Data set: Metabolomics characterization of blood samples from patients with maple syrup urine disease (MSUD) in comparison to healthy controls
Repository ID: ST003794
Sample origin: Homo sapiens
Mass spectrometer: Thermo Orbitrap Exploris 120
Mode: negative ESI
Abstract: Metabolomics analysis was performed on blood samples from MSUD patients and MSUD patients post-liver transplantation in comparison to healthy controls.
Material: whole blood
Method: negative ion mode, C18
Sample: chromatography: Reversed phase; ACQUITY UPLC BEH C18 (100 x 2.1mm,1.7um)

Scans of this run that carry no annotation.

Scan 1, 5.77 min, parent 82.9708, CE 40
mz,intensity
80.1420,100
80.1550,85

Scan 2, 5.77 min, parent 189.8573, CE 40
mz,intensity
61.9874,18
102.9477,6
143.8644,100
144.8650,4
145.8608,13
161.8744,13
189.8586,10

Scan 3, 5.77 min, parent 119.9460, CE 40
mz,intensity
61.9873,100
76.9633,9
92.9588,42

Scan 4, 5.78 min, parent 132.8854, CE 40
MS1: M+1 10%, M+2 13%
mz,intensity
80.1044,2
92.0241,4
99.9246,3
115.9200,3
132.8856,100

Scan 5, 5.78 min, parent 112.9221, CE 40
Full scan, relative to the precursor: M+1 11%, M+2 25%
mz,intensity
54.8032,5
60.3952,5
68.9950,7
102.9875,17
112.9223,100

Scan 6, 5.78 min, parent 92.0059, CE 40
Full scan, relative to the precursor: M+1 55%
mz,intensity
50.5262,87
73.6156,100
76.2471,85

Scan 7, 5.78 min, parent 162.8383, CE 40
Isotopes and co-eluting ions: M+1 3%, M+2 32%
mz,intensity
162.8384,100
162.8872,1
162.9029,1

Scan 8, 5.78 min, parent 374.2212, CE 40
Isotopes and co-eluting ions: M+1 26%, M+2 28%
mz,intensity
63.6765,19
214.9212,34
303.0935,40
374.2220,100

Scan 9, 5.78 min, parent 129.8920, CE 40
mz,intensity
61.9871,11
102.9876,28
129.8918,100

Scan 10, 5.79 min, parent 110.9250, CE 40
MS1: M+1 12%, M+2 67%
mz,intensity
68.9949,9
110.9249,100

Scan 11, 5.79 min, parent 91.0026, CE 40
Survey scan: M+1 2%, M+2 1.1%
mz,intensity
54.6131,100
58.3576,91

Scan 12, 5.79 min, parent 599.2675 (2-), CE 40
mz,intensity
96.0081,90
113.0345,21
114.0186,69
131.0452,23
155.0453,100
211.0347,21
475.2312,22
494.2281,26
581.2570,59
581.7598,44

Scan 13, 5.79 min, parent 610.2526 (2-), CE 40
mz,intensity
96.0080,57
114.0188,40
155.0459,64
303.1044,30
495.2366,20
592.2504,34
592.7526,29
601.2478,100
601.7518,55
602.2538,37

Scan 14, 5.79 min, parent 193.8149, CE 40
mz,intensity
61.9873,7
158.8457,10
160.8413,100
193.8145,4

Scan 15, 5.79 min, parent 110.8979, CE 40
mz,intensity
68.9946,71
110.8978,100

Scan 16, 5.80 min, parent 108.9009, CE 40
mz,intensity
52.7370,39
54.3462,35
108.9007,100

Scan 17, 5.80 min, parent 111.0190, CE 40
mz,intensity
68.9949,15
111.0192,100

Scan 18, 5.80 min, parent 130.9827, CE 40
mz,intensity
102.9878,100
115.9207,38

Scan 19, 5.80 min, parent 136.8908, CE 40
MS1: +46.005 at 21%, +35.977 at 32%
mz,intensity
61.9874,4
94.9300,27
110.9250,100
136.8909,16

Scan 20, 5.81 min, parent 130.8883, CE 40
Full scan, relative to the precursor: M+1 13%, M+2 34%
mz,intensity
102.9875,1
130.8883,100

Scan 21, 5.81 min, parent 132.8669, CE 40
mz,intensity
57.9500,3
92.0240,8
99.9247,5
107.0344,3
115.9196,6
132.8659,100

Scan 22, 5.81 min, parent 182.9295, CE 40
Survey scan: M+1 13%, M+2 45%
mz,intensity
61.9873,100
182.9295,55

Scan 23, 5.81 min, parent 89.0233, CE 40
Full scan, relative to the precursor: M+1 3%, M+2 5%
mz,intensity
71.0126,2
87.0079,3
89.0233,100

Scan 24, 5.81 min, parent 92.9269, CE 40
mz,intensity
71.7005,2
92.9270,100

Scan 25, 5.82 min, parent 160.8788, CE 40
mz,intensity
132.9804,100

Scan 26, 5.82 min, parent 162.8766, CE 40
mz,intensity
162.8384,100
162.8915,1
162.9011,1

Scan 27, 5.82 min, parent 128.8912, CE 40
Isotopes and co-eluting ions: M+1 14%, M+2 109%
mz,intensity
61.9876,1
102.9877,1
128.8913,100

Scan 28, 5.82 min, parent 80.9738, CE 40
mz,intensity
51.3286,100
55.9986,91

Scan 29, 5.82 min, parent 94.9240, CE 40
mz,intensity
78.9579,55
79.9565,4
94.9238,100

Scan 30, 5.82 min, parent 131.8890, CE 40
mz,intensity
55.6642,4
80.1564,5
115.9195,8
131.8891,100
